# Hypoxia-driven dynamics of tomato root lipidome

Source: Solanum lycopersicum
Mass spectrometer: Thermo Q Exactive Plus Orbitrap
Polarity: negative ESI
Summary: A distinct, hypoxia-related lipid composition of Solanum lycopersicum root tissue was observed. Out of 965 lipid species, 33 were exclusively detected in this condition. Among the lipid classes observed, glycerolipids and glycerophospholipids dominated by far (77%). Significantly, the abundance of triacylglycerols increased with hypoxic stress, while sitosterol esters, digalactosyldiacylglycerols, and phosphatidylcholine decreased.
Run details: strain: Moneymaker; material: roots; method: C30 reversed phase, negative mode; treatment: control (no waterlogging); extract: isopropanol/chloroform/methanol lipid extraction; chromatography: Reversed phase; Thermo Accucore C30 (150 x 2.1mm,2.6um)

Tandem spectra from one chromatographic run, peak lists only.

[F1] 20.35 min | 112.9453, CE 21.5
68.9942: 999

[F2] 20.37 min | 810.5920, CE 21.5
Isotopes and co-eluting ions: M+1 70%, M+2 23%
100.9322: 167; 115.9192: 415; 158.9744: 999

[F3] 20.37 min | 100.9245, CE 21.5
57.0328: 39; 57.8966: 38; 77.9612: 38; 100.9245: 999

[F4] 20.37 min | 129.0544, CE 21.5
71.2087: 999; 85.0278: 640; 129.0541: 279

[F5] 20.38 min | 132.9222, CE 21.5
100.9319: 56; 115.9193: 999; 116.9194: 53; 132.9220: 183

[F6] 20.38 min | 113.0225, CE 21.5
68.9942: 999

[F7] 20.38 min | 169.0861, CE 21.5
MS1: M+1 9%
71.0485: 71; 123.0793: 82; 125.0958: 999; 144.9404: 87; 169.0866: 370

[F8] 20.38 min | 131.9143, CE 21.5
99.9242: 133; 100.9321: 71; 115.9193: 999

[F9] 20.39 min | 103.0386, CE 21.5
57.0331: 999; 59.0486: 321; 71.0595: 891; 99.9242: 179; 103.0385: 363

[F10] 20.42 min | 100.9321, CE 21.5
69.0581: 336; 100.9321: 999

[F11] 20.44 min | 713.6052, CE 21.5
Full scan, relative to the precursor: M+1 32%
61.9868: 999

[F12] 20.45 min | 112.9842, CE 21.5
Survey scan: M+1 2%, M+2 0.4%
68.9942: 999; 112.9842: 111

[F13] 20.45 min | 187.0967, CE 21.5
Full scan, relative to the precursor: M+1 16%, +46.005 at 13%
99.9243: 62; 111.1453: 28; 113.9249: 33; 115.9192: 48; 125.0957: 501; 142.8968: 139; 143.8977: 226; 158.8920: 215; 159.8928: 293; 187.0968: 999

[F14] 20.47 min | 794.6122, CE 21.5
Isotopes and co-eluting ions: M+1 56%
68.9941: 137; 112.9842: 999

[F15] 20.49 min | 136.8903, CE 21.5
75.9611: 46; 93.0331: 145; 93.0443: 158; 136.8905: 999

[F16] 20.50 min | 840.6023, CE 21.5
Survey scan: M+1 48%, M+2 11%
100.9321: 147; 115.9193: 380; 158.9744: 999; 279.2328: 52

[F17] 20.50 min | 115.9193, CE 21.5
99.9243: 110; 115.9193: 999

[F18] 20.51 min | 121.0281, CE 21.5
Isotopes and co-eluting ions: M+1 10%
51.7736: 31; 70.8386: 98; 70.8428: 113; 82.9950: 30; 121.0281: 999

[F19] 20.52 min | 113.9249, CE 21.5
68.9942: 999; 69.9976: 885; 70.9004: 72; 70.9048: 68; 97.9297: 93; 113.9248: 778

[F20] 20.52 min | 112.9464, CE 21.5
68.9942: 999

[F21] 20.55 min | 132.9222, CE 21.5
100.9321: 67; 115.9193: 999; 116.9193: 44; 132.9220: 223

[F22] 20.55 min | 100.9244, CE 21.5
99.9243: 347; 100.9245: 429; 100.9321: 999; 100.9445: 207; 101.0228: 13

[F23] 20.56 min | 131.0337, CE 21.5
85.0643: 460; 87.0436: 781; 97.0668: 138; 99.9240: 640; 113.9250: 999; 131.0336: 462

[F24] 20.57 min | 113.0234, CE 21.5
68.9942: 999

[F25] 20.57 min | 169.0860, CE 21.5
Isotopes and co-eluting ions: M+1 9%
71.0489: 95; 117.8924: 79; 125.0957: 999; 169.0857: 393

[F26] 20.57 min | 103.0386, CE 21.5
57.0331: 999; 57.9816: 99; 59.0486: 254; 100.9244: 234; 103.0385: 282

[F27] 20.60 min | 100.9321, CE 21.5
99.9243: 361; 100.9245: 393; 100.9321: 999; 100.9443: 194; 101.0226: 9

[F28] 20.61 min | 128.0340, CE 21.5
65.4787: 168; 65.6446: 196; 70.4669: 527; 70.4713: 760; 82.8063: 167; 93.7788: 170; 105.8255: 153; 111.8792: 162; 128.0343: 999

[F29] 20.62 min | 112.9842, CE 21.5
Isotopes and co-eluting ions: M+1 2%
68.9942: 999; 112.9841: 99

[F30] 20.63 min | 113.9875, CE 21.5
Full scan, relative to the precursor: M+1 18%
68.9942: 999; 69.9976: 934; 97.9298: 94; 113.9874: 207

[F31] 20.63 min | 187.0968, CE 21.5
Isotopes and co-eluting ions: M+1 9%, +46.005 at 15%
59.0123: 24; 85.1003: 34; 99.9244: 26; 113.9251: 55; 115.9191: 31; 125.0958: 432; 142.8965: 131; 143.8976: 190; 158.8921: 173; 159.8925: 211; 175.8408: 32; 187.0968: 999

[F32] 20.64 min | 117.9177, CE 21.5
99.9243: 999; 100.9242: 128; 117.9177: 374

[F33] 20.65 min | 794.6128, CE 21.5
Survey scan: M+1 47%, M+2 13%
68.9942: 113; 112.9841: 999

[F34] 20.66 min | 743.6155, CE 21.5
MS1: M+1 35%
61.9868: 999

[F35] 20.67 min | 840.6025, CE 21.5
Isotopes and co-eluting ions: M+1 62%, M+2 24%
100.9321: 148; 115.9193: 376; 158.9743: 999

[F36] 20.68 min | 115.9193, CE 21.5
70.7918: 16; 99.9243: 101; 115.9193: 999

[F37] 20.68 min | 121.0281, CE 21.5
95.8708: 38; 106.1336: 34; 121.0282: 999

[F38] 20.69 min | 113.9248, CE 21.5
59.0486: 58; 68.9942: 999; 69.9975: 831; 97.9297: 59; 113.9248: 522

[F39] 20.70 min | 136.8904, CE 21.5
93.0331: 209; 93.0443: 132; 136.8904: 999

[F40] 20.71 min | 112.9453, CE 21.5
68.9942: 999

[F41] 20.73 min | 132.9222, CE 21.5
115.9193: 999; 116.9197: 53; 132.9221: 210

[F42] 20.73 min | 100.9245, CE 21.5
99.9243: 375; 100.9245: 470; 100.9321: 999; 100.9443: 159; 101.0228: 18

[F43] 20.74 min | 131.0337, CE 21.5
52.0149: 208; 85.0645: 497; 87.0436: 920; 99.9242: 442; 113.9245: 999; 131.0335: 570

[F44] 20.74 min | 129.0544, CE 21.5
81.6046: 329; 85.0282: 584; 97.2666: 999

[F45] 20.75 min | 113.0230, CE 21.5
68.9942: 999

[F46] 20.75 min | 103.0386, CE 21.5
53.0318: 91; 57.0331: 999; 59.0487: 283; 70.8968: 497; 103.0384: 235

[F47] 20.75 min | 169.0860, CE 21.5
71.0486: 132; 105.8565: 60; 125.0956: 999; 169.0857: 444

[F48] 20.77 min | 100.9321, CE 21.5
53.0232: 14; 100.9322: 999

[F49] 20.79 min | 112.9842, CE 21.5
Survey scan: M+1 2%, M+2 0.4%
68.9942: 999; 112.9842: 95

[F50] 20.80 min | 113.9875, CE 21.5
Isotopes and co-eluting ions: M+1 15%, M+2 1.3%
68.9942: 999; 69.9976: 858; 97.9298: 43; 113.9876: 210

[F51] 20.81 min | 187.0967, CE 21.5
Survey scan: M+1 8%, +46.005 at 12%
69.8968: 28; 88.1248: 27; 99.9240: 34; 115.9189: 44; 125.0958: 498; 142.8971: 95; 143.8976: 145; 158.8921: 199; 159.8931: 208; 187.0968: 999

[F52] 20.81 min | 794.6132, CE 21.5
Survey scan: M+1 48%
68.9942: 119; 112.9842: 999

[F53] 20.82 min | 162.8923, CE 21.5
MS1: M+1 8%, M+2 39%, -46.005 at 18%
118.9911: 98; 162.8925: 999

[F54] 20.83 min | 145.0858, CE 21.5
83.0488: 55; 99.9243: 44; 100.9321: 341; 101.0594: 69; 115.9193: 999; 116.9195: 126; 145.0859: 44

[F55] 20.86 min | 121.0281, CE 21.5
53.8391: 27; 71.2074: 137; 102.1101: 27; 121.0281: 999

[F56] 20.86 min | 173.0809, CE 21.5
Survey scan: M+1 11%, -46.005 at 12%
53.0091: 61; 59.0124: 79; 64.9189: 58; 97.0863: 70; 99.9243: 107; 102.9528: 57; 103.0355: 59; 111.0802: 579; 112.0825: 62; 115.9193: 104; 116.9268: 79; 167.8217: 65; 173.0808: 999

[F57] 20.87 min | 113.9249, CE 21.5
68.9942: 999; 69.9976: 784; 113.9248: 360

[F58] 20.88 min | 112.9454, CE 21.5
68.9942: 999

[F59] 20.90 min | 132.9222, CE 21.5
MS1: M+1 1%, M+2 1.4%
100.9322: 43; 115.9193: 999; 116.9195: 58; 132.9221: 190

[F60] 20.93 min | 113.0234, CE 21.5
68.9942: 999

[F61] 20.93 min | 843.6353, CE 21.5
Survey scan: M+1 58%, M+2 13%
71.2093: 999; 99.6767: 188; 103.5022: 191; 136.9249: 208; 174.6815: 194; 213.5225: 240; 296.4785: 194

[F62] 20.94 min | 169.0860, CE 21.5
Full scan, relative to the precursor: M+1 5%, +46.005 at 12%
70.8930: 155; 70.8972: 226; 123.0775: 56; 125.0958: 999; 169.0857: 314

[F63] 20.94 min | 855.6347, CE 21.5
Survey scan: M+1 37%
129.0250: 174; 146.0630: 188; 183.0500: 160; 279.2320: 363; 550.6010: 180; 724.6376: 190; 855.6316: 999
